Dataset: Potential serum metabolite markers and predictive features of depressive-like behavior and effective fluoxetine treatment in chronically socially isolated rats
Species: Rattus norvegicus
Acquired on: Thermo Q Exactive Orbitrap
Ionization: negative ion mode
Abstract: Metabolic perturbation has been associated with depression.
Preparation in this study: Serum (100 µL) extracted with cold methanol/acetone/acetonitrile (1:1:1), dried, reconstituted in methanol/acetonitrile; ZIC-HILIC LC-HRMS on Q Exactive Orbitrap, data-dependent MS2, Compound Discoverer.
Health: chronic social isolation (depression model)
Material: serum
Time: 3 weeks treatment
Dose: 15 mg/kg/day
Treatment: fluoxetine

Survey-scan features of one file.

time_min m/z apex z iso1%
1.35 391.2130 3.8e4 - -
1.35 208.0984 3.6e4 - -
1.41 83.0254 3.9e5 - -
1.41 121.0109 2.9e5 - -
1.41 367.2125 2.7e5 1 14
1.41 235.0283 2.0e5 - -
1.41 375.2173 1.5e5 - -
1.41 197.0825 1.0e5 - -
1.41 194.0828 9.4e4 - -
1.41 199.0982 8.3e4 - -
1.41 215.0931 7.3e4 - -
1.41 243.1237 5.3e4 - -
1.41 377.2336 4.3e4 - -
1.52 144.0677 4.3e5 - -
1.52 132.8691 3.1e5 - -
1.52 175.0984 2.2e5 - -
1.52 134.8664 1.4e5 - -
1.52 93.0102 1.3e5 - -
1.52 136.8642 6.2e4 - -
1.57 135.0311 4.6e5 - -
1.57 79.9570 3.2e5 - -
1.57 156.0677 3.1e5 - -
1.57 163.0412 1.9e5 - -
1.57 121.0309 1.8e5 - -
1.57 217.1085 1.7e5 - -
1.57 128.0366 1.7e5 - -
1.57 157.0516 1.7e5 - -
1.57 162.9834 1.6e5 - -
1.57 142.0520 1.5e5 - -
1.57 144.0465 1.5e5 - -
1.57 197.8086 1.4e5 - -
1.63 120.9025 3.1e5 - -
1.63 162.8948 1.9e5 - -
1.63 160.8979 1.7e5 - -
1.63 203.0934 8.5e4 - -
1.68 134.8959 3.3e5 - -
1.68 245.0489 3.1e5 - -
1.68 230.1035 2.2e5 - -
1.74 225.0444 3.6e5 - -
1.74 351.0545 1.3e5 - -
1.74 147.0133 9.9e4 - -
1.79 188.9504 2.0e5 - -
1.79 231.0688 1.5e5 - -
1.79 221.0127 1.4e5 - -
1.79 293.1061 6.0e4 - -
1.84 337.0387 2.4e5 - -
1.84 89.0319 1.6e5 - -
1.84 101.0254 1.5e5 - -
1.84 100.9346 1.5e5 - -
1.84 216.0880 1.2e5 - -
1.84 174.0779 8.9e4 - -
1.84 157.0127 4.5e4 - -
1.84 130.9312 3.3e4 - -
1.90 73.0288 3.1e5 - -
1.90 188.0030 2.1e5 - -
1.90 262.0754 1.2e5 - -
1.90 115.9220 6.3e4 - -
1.90 159.0308 5.3e4 - -
1.95 324.0005 3.2e5 1 14
1.95 319.1399 2.0e5 - -
1.95 288.0918 1.8e5 - -
1.95 248.0961 6.3e4 - -
1.95 279.0000 4.6e4 - -
2.01 192.9817 4.2e5 - -
2.01 247.0281 3.6e5 1 12
2.01 243.0332 2.6e5 - -
2.01 429.1949 2.2e5 - -
2.01 231.0335 1.9e5 - -
2.01 152.9874 1.7e5 - -
2.01 177.0235 1.3e5 - -
2.01 191.9980 8.6e4 - -
2.01 373.1323 8.2e4 - -
2.01 353.0333 7.7e4 - -
2.01 80.9655 7.0e4 - -
2.01 99.0097 6.5e4 - -
2.01 276.0180 5.9e4 - -
2.01 293.0161 5.3e4 - -
2.01 309.1738 2.0e4 - -
2.06 91.0043 4.3e5 - -
2.06 257.0280 4.0e5 1 13
2.06 216.9449 3.1e5 - -
2.06 172.9555 2.5e5 - -
2.06 274.0389 1.0e5 - -
2.06 261.0424 4.4e4 - -
2.11 73.0316 1.4e5 - -
2.11 236.0964 9.1e4 - -
2.11 885.5502 7.5e4 - -
2.11 653.3015 6.6e4 - -
2.11 260.0596 5.4e4 - -
2.11 482.2943 5.0e4 - -
2.11 173.0826 4.2e4 - -
2.11 182.8750 3.8e4 - -
2.11 280.9203 3.0e4 - -
2.17 250.0720 3.6e5 1 9
2.17 387.2019 2.6e4 - -
2.22 190.0364 2.4e5 - -
2.22 74.0249 1.8e5 - -
2.22 173.0270 6.2e4 - -
2.27 137.0255 1.2e5 - -
2.27 309.0072 6.1e4 - -
2.27 248.0598 5.8e4 - -
2.27 201.9976 5.3e4 - -
2.27 231.0683 4.9e4 - -
2.27 361.1502 4.4e4 - -
2.27 339.1998 1.5e4 - -
2.33 157.9019 4.4e5 - -
2.33 216.9815 1.8e5 - -
2.33 279.0720 1.7e5 - -
2.33 144.0313 6.9e4 - -
2.33 99.0462 4.0e4 - -
2.33 159.8975 2.3e4 - -
2.33 60.9747 2.2e4 - -
2.38 91.0042 3.1e5 - -
2.38 180.8797 2.7e5 - -
2.38 258.0442 1.4e5 - -
2.38 96.9610 1.4e5 - -
2.38 287.0956 7.5e4 - -
2.38 190.0518 4.3e4 - -
2.38 248.0233 3.1e4 - -
2.38 309.1375 3.0e4 - -
2.38 126.0209 2.2e4 - -
2.44 217.0179 4.0e5 - -
2.44 217.0529 4.0e5 - -
2.44 135.0464 2.1e5 - -
2.44 251.0595 1.6e5 - -
2.44 276.0181 1.5e5 - -
2.44 229.0178 1.4e5 - -
2.44 216.0565 9.8e4 - -
2.44 165.0413 8.3e4 - -
2.44 114.0209 2.1e4 - -
2.44 134.0008 1.8e4 - -
2.49 134.8959 2.8e5 - -
2.49 311.0230 1.7e5 - -
2.49 349.0024 1.7e5 - -
2.49 215.1044 1.3e5 - -
2.49 363.0755 1.1e5 - -
2.49 108.0467 1.1e5 - -
2.49 249.0075 9.7e4 - -
2.49 136.8928 8.8e4 - -
2.49 197.8085 8.0e4 - -
2.49 116.0519 7.8e4 - -
2.49 202.0728 5.8e4 - -
2.49 190.9662 5.8e4 - -
2.49 199.8057 4.2e4 - -
2.49 135.8959 2.5e4 - -
2.49 138.0303 1.9e4 - -
2.55 146.0470 4.4e5 - -
2.55 187.0426 2.2e5 1 7
2.55 102.0207 1.6e5 - -
2.55 262.9865 7.6e4 - -
2.55 74.0249 6.4e4 - -
2.55 186.0463 5.7e4 - -
2.55 698.4500 5.6e4 - -
2.55 220.0653 5.3e4 - -
2.55 98.0257 4.5e4 - -
2.55 330.0289 4.2e4 - -
2.55 200.0571 2.3e4 - -
2.60 670.4176 1.6e5 1 46
2.60 725.4505 7.1e4 - -
2.60 633.4373 6.0e4 - -
2.60 645.3957 4.9e4 - -
2.60 356.1536 4.0e4 - -
2.66 263.0439 4.6e5 - -
2.66 218.0132 1.8e5 - -
2.66 605.4058 1.5e5 1 30
2.66 89.0475 1.0e5 - -
2.66 697.4180 8.6e4 - -
2.66 204.0881 7.9e4 - -
2.66 111.0214 5.8e4 - -
2.66 184.0622 4.4e4 - -
2.66 395.0076 4.3e4 - -
2.66 685.4176 2.4e4 - -
2.66 345.1013 2.2e4 - -
2.66 172.0413 1.6e4 - -
2.71 142.0520 3.8e5 1 7
2.71 785.3793 3.5e5 - -
2.71 642.3861 3.5e5 1 45
2.71 64.3787 2.0e5 - -
2.71 125.0256 6.6e4 - -
2.71 203.9976 5.4e4 - -
2.71 309.1012 2.4e4 - -
2.71 389.2180 2.4e4 - -
2.71 186.9344 1.0e4 - -
2.77 137.0367 5.0e5 - -
2.77 615.3671 4.2e5 1 30
2.77 577.3745 2.8e5 1 36
2.77 145.0629 2.4e5 - -
2.77 102.0571 2.3e5 - -
2.77 189.0582 2.3e5 - -
2.77 177.0412 1.0e5 - -
2.77 105.0205 9.1e4 - -
2.77 203.0568 6.7e4 - -
2.77 699.4330 5.6e4 - -
2.77 321.0106 5.1e4 - -
2.77 159.0309 3.6e4 - -
2.77 326.0833 2.6e4 - -
2.77 343.1394 2.6e4 - -
2.82 243.0640 3.5e5 - -
2.82 400.0495 1.6e5 - -
2.82 161.0229 1.3e5 - -
2.82 234.0620 1.3e5 - -
2.82 614.3547 1.3e5 - -
2.82 219.0685 1.3e5 - -
2.82 262.0024 1.3e5 - -
2.82 202.0727 1.2e5 - -
2.82 71.0139 1.2e5 - -
2.82 398.1010 7.8e4 - -
2.82 72.9932 7.4e4 - -
2.82 174.0778 7.3e4 - -
2.82 165.0234 6.9e4 - -
2.82 168.0675 6.2e4 - -
2.82 306.9949 6.2e4 - -
2.82 233.1033 6.1e4 - -
2.82 119.0314 6.1e4 - -
2.82 205.0722 4.0e4 - -
2.82 157.8728 3.8e4 - -
2.82 237.0619 3.2e4 - -
2.88 91.0043 4.0e5 - -
2.88 611.0689 3.1e5 - -
2.88 253.0929 2.9e5 - -
2.88 208.0654 2.9e5 - -
2.88 347.1169 2.8e5 - -
2.88 680.4021 2.8e5 1 38
2.88 494.2581 2.2e5 1 27
2.88 708.4335 1.6e5 1 39
2.88 164.0130 1.6e5 - -
2.88 132.8690 1.4e5 - -
2.88 188.9504 1.3e5 - -
2.88 496.2742 1.2e5 1 17
2.88 825.3746 1.1e5 - -
2.88 197.8086 1.1e5 - -
2.88 247.0281 1.0e5 - -
2.88 155.8752 1.0e5 - -
2.88 549.3428 1.0e5 - -
2.88 169.0185 9.0e4 - -
2.88 273.0197 6.7e4 - -
2.88 853.4058 5.7e4 - -
2.88 243.9679 5.5e4 - -
2.88 166.0099 5.4e4 - -
2.88 185.9946 4.0e4 - -
2.88 292.1224 4.0e4 - -
2.88 352.1223 3.7e4 - -
2.88 183.0054 3.1e4 - -
2.88 131.0386 2.5e4 - -
2.88 196.0233 2.5e4 - -
2.88 309.1740 2.0e4 - -
2.88 217.0721 1.6e4 - -
2.93 134.0385 3.6e5 - -
2.93 464.3014 2.5e5 1 29
2.93 133.0307 2.4e5 - -
2.93 456.0604 2.1e5 - -
2.93 279.0597 1.6e5 - -
2.93 178.0280 1.4e5 - -
2.93 227.9610 9.6e4 - -
2.93 523.3270 7.9e4 1 30
2.93 68.2532 4.8e4 - -
2.93 136.8641 3.9e4 - -
2.93 120.0466 2.5e4 - -
2.93 82.0303 2.4e4 - -
2.93 128.0199 2.0e4 - -
2.93 174.0415 1.5e4 - -
2.99 268.9971 4.9e5 - -
2.99 187.0255 2.8e5 - -
2.99 484.0009 1.8e5 - -
2.99 147.0308 1.3e5 - -
2.99 179.0027 1.2e5 - -
2.99 129.0336 8.8e4 - -
2.99 108.0467 8.2e4 - -
2.99 89.0344 7.2e4 - -
2.99 188.0572 6.7e4 - -
2.99 258.0081 6.4e4 - -
2.99 231.0624 4.1e4 - -
2.99 294.1378 3.9e4 - -
2.99 263.0919 3.5e4 - -
2.99 133.0471 3.1e4 - -
2.99 412.1167 3.1e4 - -
2.99 371.1346 3.0e4 - -
2.99 216.0515 2.4e4 - -
2.99 96.9610 2.2e4 - -
2.99 99.0461 1.8e4 - -
2.99 94.0054 1.5e4 - -
2.99 353.1997 1.3e4 - -
3.04 190.0728 2.5e5 - -
3.04 363.1659 1.9e5 - -
3.04 136.9924 1.2e5 - -
3.04 162.0405 1.1e5 - -
3.04 218.0673 9.0e4 - -
3.04 248.0776 7.6e4 - -
3.04 162.8949 6.6e4 - -
3.04 134.8663 5.9e4 - -
3.04 289.0863 5.5e4 - -
3.04 278.0993 4.6e4 - -
3.04 305.1240 4.5e4 - -
3.04 206.0502 4.4e4 - -
3.04 364.9971 4.2e4 - -
3.04 143.0361 4.1e4 - -
3.04 237.0441 4.0e4 - -
3.04 191.0317 3.9e4 - -
3.04 213.0134 3.8e4 - -
3.04 246.0983 3.4e4 - -
3.04 173.0939 2.9e4 - -
3.04 556.2990 2.7e4 - -
3.10 240.0338 2.8e5 - -
3.10 173.0098 2.4e5 - -
3.10 111.0100 5.4e4 - -
3.10 228.9847 4.3e4 - -
3.10 270.0594 4.0e4 - -
3.10 244.0463 3.9e4 - -
3.10 486.0169 3.6e4 - -
3.10 431.2109 3.5e4 - -
3.10 101.9347 3.1e4 - -
3.10 280.9390 1.8e4 - -
3.10 282.9360 1.6e4 - -
3.15 239.0774 1.4e5 - -
3.15 201.0886 1.2e5 - -
3.15 115.9220 1.1e5 - -
3.15 197.0131 8.3e4 - -
3.15 422.3275 7.1e4 - -
3.15 230.0129 6.3e4 - -
3.15 155.0128 4.9e4 - -
3.15 335.1711 4.7e4 - -
3.15 414.0967 3.1e4 - -
3.15 164.8918 2.4e4 - -
3.20 247.0629 1.8e5 - -
3.20 133.9929 1.6e5 - -
3.20 197.8084 1.2e5 - -
3.20 89.0018 1.1e5 - -
3.20 110.9593 9.9e4 - -
3.20 195.8114 9.2e4 - -
3.20 228.0340 8.0e4 - -
3.20 199.8056 5.3e4 - -
3.20 160.8429 4.0e4 - -
3.20 162.8401 3.4e4 - -
3.20 119.0010 2.1e4 - -
3.20 261.0590 2.0e4 - -
3.20 185.1190 1.6e4 - -
3.20 118.0059 1.4e4 - -
3.26 491.0322 3.1e5 - -
3.26 489.0165 1.5e5 - -
3.26 513.0137 1.4e5 - -
3.26 324.9691 1.3e5 - -
3.26 508.0582 1.2e5 - -
3.26 266.9943 1.2e5 - -
3.26 165.0565 9.4e4 - -
3.26 595.3852 3.5e4 - -
3.26 61.2542 3.0e4 - -
3.26 257.0126 2.2e4 - -
3.31 119.0513 1.8e5 - -
3.31 112.9729 7.7e4 - -
3.31 417.1401 5.2e4 - -
3.37 126.9112 2.3e5 - -
3.37 316.7387 2.2e5 - -
3.42 119.0311 2.8e5 - -
3.47 128.9343 4.8e5 - -
3.47 134.0504 4.5e5 - -
3.47 89.0288 4.5e5 - -
3.47 323.0592 3.8e5 - -
3.47 230.9974 3.5e5 - -
3.47 89.0138 3.1e5 - -
3.47 100.9346 2.6e5 - -
3.47 119.0420 2.6e5 - -
3.47 178.0518 2.6e5 - -
3.47 108.0229 2.5e5 - -
3.47 89.0027 2.3e5 - -
3.47 345.1551 2.3e5 - -
3.47 89.0205 2.1e5 - -
3.47 83.0255 2.0e5 - -
3.47 177.0776 2.0e5 - -
3.47 89.0471 1.9e5 - -
3.47 133.0155 1.9e5 - -
3.47 510.2523 1.8e5 - -
3.47 203.0569 1.7e5 - -
3.47 200.0572 1.7e5 - -
3.47 89.0161 1.5e5 - -
3.47 203.0025 1.4e5 - -
3.47 164.0363 1.4e5 - -
3.47 96.0100 1.2e5 - -
3.47 119.0015 1.2e5 - -
3.47 173.0827 1.2e5 - -
3.47 173.0463 1.1e5 - -
3.47 177.0412 1.0e5 - -
3.47 166.0155 1.0e5 - -
3.47 158.0833 9.9e4 - -
3.47 120.9025 8.8e4 - -
3.47 157.0153 7.3e4 - -
3.47 221.0124 6.7e4 - -
3.47 290.1065 6.0e4 - -
3.47 61.9866 5.9e4 - -
3.47 387.1659 5.5e4 - -
3.47 209.0675 5.2e4 - -
3.47 165.0202 5.0e4 - -
3.47 79.9551 5.0e4 - -
3.53 116.9299 4.9e5 - -
3.53 216.9958 4.6e5 - -
3.53 112.9870 4.3e5 - -
3.53 199.0733 4.1e5 - -
3.53 160.0625 4.1e5 - -
3.53 284.9685 4.1e5 - -
3.53 96.9610 3.5e5 - -
3.53 117.0571 3.5e5 - -
